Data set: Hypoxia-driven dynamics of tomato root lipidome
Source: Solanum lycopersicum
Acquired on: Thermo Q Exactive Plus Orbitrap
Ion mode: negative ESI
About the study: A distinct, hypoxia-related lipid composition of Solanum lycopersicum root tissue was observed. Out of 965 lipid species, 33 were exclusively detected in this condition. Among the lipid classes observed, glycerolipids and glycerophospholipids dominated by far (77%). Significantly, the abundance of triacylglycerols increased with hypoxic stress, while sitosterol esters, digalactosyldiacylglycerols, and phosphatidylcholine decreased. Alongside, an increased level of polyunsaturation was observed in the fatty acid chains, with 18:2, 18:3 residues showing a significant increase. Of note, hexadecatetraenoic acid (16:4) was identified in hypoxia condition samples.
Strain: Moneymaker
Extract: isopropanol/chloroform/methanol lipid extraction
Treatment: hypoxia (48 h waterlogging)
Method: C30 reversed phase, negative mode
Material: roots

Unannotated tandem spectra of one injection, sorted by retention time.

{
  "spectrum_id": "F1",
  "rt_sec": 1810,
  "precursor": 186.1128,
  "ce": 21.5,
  "Mz": [125.0958,142.0945,142.8969,143.0701,158.8919,169.0857,186.1127],
  "height": [58,3,5,3,11,3,100]
}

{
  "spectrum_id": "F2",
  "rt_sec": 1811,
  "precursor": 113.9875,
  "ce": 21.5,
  "Mz": [59.0487,68.9942,69.9976,113.9876],
  "height": [6,100,86,19]
}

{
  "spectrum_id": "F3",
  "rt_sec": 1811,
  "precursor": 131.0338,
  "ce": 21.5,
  "Mz": [85.0645,87.0436,113.9249,131.0336],
  "height": [42,100,21,38]
}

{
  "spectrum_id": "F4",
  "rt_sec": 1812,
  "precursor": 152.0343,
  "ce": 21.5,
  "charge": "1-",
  "Mz": [66.0940,108.0444,109.0280,122.0359,152.0342],
  "height": [2,6,3,5,100]
}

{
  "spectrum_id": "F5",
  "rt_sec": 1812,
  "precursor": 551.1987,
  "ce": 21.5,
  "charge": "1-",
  "Mz": [68.9942,112.9842],
  "height": [11,100]
}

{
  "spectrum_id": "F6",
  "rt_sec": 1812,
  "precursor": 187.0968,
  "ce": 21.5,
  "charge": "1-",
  "Mz": [99.9241,115.9192,125.0959,126.0996,142.8965,143.1063,143.8978,158.8921,159.8928,169.0862,187.0969],
  "height": [4,2,51,3,6,2,9,9,13,2,100]
}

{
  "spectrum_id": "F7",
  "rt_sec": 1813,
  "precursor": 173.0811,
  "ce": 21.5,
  "Mz": [59.0123,71.0584,76.9572,78.9530,83.0488,111.0802,112.0831,112.9841,116.9266,127.1115,129.0544,129.0908,129.8783,155.8862,173.0810],
  "height": [8,11,4,6,2,51,4,14,2,3,5,7,4,3,100]
}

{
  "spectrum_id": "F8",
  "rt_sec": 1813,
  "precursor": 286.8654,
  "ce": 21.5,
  "Mz": [112.9842,160.8881,254.8753],
  "height": [13,10,100]
}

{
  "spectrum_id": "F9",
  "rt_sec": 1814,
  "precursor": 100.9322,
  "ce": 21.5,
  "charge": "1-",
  "Mz": [69.9121,100.9321],
  "height": [29,100]
}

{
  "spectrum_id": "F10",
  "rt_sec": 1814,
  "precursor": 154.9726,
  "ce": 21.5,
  "Mz": [58.9900,60.9856,68.9942,112.9842],
  "height": [11,29,20,100]
}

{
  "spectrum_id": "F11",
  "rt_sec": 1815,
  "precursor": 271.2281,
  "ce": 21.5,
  "Mz": [68.9941,112.9842,177.8444,271.2278],
  "height": [4,85,4,100]
}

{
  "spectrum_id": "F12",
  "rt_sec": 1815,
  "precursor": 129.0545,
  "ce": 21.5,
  "Mz": [61.9867,70.9929,84.0002,85.0280,101.0231,102.8742,129.0542],
  "height": [29,66,16,100,38,15,20]
}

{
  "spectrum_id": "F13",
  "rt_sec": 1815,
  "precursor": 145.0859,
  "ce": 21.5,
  "Mz": [83.0486,99.0799,99.9244,100.9321,101.0593,115.9193,116.9194,116.9270,145.0862],
  "height": [32,21,10,33,31,100,13,6,26]
}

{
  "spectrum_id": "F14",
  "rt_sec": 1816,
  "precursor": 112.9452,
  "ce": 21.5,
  "Mz": [68.9942],
  "height": [100]
}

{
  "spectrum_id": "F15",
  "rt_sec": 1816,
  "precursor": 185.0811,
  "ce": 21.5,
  "Mz": [67.9867,70.9496,97.0641,123.0804,125.0960,138.8899,140.8985,141.0544,141.0908,156.8938,167.0707,185.0813],
  "height": [6,6,11,12,45,8,69,11,100,99,6,70]
}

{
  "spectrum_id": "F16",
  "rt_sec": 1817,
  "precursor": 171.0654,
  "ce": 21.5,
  "Mz": [52.9533,68.9943,74.9604,76.9561,83.0486,96.0699,109.0644,112.9842,127.0751,127.1115,171.0653],
  "height": [5,7,33,55,7,5,11,100,98,9,50]
}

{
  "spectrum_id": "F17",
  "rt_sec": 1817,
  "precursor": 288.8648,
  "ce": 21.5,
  "Mz": [162.8871,256.8748],
  "height": [10,100]
}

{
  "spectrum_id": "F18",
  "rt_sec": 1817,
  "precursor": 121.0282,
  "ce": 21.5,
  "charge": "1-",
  "Mz": [61.9867,94.0285,94.8886,121.0281],
  "height": [2,5,2,100]
}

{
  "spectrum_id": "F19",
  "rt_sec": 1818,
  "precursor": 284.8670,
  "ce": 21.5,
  "Mz": [112.9841,158.8896,252.8769],
  "height": [6,10,100]
}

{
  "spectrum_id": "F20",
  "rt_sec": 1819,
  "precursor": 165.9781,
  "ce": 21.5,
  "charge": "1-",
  "Mz": [69.9052,102.0329,122.0231,165.9780],
  "height": [1,1,1,100]
}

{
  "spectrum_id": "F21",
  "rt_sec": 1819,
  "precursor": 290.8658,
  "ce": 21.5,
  "Mz": [164.8879,258.8757],
  "height": [11,100]
}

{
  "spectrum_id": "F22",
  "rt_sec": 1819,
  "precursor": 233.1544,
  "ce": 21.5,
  "Mz": [83.0488,97.0646,105.8544,112.9841,137.0031,138.9987,144.9515,157.8844,158.8926,158.9295,159.0654,159.8928,188.9410,189.9404,200.8657,200.9391,201.8640,201.9400,233.1517],
  "height": [3,2,1,9,2,27,1,3,2,1,3,3,6,1,3,10,3,8,100]
}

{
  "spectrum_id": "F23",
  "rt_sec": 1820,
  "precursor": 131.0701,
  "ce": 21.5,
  "Mz": [81.9140,85.0021,85.0644,87.0437,89.9780,99.9243,113.9251,131.0702],
  "height": [13,11,36,100,13,32,25,69]
}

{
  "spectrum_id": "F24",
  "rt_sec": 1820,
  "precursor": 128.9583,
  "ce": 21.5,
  "Mz": [85.0282,101.0232],
  "height": [100,32]
}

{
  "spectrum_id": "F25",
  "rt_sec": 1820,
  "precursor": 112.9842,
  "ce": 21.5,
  "Mz": [68.9942,112.9842],
  "height": [100,9]
}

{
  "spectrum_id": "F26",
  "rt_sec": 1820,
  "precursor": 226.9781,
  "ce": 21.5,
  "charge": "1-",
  "Mz": [68.9942,112.9842],
  "height": [8,100]
}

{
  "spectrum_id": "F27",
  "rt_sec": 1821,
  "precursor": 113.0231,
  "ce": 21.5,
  "Mz": [68.9942],
  "height": [100]
}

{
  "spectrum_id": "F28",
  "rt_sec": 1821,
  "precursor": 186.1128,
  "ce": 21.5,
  "Mz": [125.0958,142.8973,158.8917,186.1127],
  "height": [60,7,11,100]
}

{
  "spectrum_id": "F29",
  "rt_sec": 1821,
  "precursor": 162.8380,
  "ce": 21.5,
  "Mz": [71.0260,118.9914,119.0489,162.8382],
  "height": [10,6,11,100]
}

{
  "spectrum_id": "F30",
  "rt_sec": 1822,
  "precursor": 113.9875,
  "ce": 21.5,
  "Mz": [57.0330,59.0485,68.9942,69.9976,113.9876],
  "height": [6,5,100,79,18]
}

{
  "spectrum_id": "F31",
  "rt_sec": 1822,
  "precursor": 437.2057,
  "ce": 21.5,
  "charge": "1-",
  "Mz": [68.9942,70.8954,112.9842],
  "height": [10,5,100]
}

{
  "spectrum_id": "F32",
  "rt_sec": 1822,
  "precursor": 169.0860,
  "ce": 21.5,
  "Mz": [71.0485,97.0643,123.0803,125.0593,125.0959,169.0861],
  "height": [7,6,6,10,100,41]
}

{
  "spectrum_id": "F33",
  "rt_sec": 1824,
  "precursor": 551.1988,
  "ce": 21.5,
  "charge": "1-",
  "Mz": [68.9942,69.9251,112.9842],
  "height": [10,6,100]
}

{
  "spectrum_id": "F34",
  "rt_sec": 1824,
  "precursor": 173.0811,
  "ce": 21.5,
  "Mz": [59.0122,76.9575,78.9530,111.0802,112.0837,112.9839,127.1114,129.0547,129.0909,129.8780,173.0810],
  "height": [7,3,5,67,3,13,4,3,5,5,100]
}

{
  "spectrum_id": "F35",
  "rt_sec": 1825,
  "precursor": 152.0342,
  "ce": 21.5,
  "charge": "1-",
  "Mz": [60.0191,104.0937,107.0860,108.0442,122.0359,152.0342],
  "height": [2,3,3,6,4,100]
}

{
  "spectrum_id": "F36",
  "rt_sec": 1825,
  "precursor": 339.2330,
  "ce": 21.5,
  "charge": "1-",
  "Mz": [163.1115,339.2330],
  "height": [4,100]
}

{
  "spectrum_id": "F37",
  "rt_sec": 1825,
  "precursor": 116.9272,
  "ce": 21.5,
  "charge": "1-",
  "Mz": [70.8814,73.0279,99.0072,99.9243,100.9246,116.9271],
  "height": [1,5,1,10,1,100]
}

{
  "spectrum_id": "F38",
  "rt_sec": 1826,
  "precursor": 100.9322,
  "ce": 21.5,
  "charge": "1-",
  "Mz": [57.0329,100.9320],
  "height": [3,100]
}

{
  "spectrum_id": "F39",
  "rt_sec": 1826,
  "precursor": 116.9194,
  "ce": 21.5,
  "Mz": [69.9377,69.9419,71.0487,73.0280,99.9243,100.9243],
  "height": [6,29,5,45,100,12]
}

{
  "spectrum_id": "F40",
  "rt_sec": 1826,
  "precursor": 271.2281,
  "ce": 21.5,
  "Mz": [112.9842,177.8439,271.2279],
  "height": [99,8,100]
}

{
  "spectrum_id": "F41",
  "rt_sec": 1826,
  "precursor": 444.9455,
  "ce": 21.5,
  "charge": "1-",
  "Mz": [150.0914,186.8337,244.7991,255.2979,299.3531,402.9650],
  "height": [96,100,94,97,94,95]
}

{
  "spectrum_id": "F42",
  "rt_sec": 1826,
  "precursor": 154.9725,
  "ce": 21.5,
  "Mz": [58.9900,60.9856,68.9942,112.9842],
  "height": [12,25,16,100]
}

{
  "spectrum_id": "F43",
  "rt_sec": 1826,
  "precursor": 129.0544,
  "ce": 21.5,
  "Mz": [61.9868,85.0280,101.0225,111.0429,129.0549],
  "height": [20,100,30,17,33]
}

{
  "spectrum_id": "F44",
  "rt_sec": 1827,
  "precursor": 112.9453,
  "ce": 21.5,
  "Mz": [68.9942],
  "height": [100]
}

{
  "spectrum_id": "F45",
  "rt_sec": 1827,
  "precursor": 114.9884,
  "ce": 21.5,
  "Mz": [68.9943,71.0124,97.9299,99.9243,114.9889],
  "height": [100,12,9,47,12]
}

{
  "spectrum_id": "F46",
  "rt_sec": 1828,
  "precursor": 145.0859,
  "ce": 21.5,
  "Mz": [83.0487,99.0800,99.9241,100.9322,101.0592,115.9194,116.9196,116.9270,145.0859],
  "height": [37,20,5,33,36,100,14,5,31]
}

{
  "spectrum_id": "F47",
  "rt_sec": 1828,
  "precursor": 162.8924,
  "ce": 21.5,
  "Mz": [74.8965,101.9234,118.9916,119.0130,119.0490,145.1557,162.8925],
  "height": [2,2,6,2,9,2,100]
}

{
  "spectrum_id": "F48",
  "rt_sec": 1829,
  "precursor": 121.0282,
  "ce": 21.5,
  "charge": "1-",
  "Mz": [61.9867,65.2351,69.8405,71.6077,94.0283,110.2376,121.0281],
  "height": [2,2,19,2,5,2,100]
}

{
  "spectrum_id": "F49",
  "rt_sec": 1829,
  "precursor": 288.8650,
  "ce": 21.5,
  "Mz": [162.8875,256.8750],
  "height": [13,100]
}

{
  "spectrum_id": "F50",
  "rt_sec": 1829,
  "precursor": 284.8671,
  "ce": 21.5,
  "Mz": [112.9842,158.8893,252.8770,284.8675],
  "height": [8,9,100,5]
}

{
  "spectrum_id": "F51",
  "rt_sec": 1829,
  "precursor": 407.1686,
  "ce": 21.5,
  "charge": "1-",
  "Mz": [68.9941,112.9842],
  "height": [6,100]
}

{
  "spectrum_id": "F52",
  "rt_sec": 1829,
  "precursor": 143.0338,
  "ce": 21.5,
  "Mz": [61.9868,63.0851,79.0215,92.0149,98.9375,99.0435,103.1348,113.9250,127.8957,143.0329],
  "height": [88,49,48,49,47,64,45,100,48,51]
}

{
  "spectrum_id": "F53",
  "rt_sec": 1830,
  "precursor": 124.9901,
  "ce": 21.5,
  "Mz": [96.9586,124.9902],
  "height": [100,85]
}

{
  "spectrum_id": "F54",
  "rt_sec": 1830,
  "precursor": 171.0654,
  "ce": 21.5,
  "Mz": [68.9944,74.9605,76.9560,83.0487,109.0642,111.0799,112.9842,117.0075,127.0752,127.1114,134.8652,137.9377,155.9367,171.0658],
  "height": [9,37,48,7,8,12,88,6,100,10,6,6,6,47]
}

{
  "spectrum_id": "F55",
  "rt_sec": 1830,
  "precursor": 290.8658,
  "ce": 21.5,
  "Mz": [164.8878,258.8757],
  "height": [11,100]
}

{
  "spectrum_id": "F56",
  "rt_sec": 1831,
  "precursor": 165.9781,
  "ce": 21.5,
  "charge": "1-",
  "Mz": [57.9742,62.0135,104.0959,110.0782,134.0053,165.9780],
  "height": [1,1,1,1,1,100]
}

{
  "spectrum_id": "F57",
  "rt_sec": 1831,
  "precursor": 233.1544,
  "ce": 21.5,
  "Mz": [83.0487,97.0643,112.9842,137.0034,138.9988,157.8842,158.8834,159.0650,159.8928,176.9408,188.9413,200.8657,200.9393,201.8643,201.9403,233.1553],
  "height": [3,1,12,2,33,2,1,3,4,2,6,4,11,3,9,100]
}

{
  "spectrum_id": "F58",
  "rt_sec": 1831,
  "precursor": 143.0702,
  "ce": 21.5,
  "Mz": [60.9944,61.9872,99.0436,113.9245,143.0699],
  "height": [38,46,77,59,100]
}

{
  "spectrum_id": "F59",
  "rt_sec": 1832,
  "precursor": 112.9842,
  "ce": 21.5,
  "Mz": [68.9942,112.9842],
  "height": [100,9]
}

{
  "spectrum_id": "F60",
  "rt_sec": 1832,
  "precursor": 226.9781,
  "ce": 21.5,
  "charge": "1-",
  "Mz": [68.9942,112.9842],
  "height": [8,100]
}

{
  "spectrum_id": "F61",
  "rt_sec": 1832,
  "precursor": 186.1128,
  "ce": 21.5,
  "Mz": [70.9359,70.9401,125.0959,142.8969,158.8922,186.1127],
  "height": [3,5,63,7,11,100]
}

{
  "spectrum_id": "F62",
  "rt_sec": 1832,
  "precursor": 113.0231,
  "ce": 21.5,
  "Mz": [68.9942],
  "height": [100]
}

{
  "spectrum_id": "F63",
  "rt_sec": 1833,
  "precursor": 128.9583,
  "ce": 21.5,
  "Mz": [65.0103,85.0280,101.0229],
  "height": [15,100,20]
}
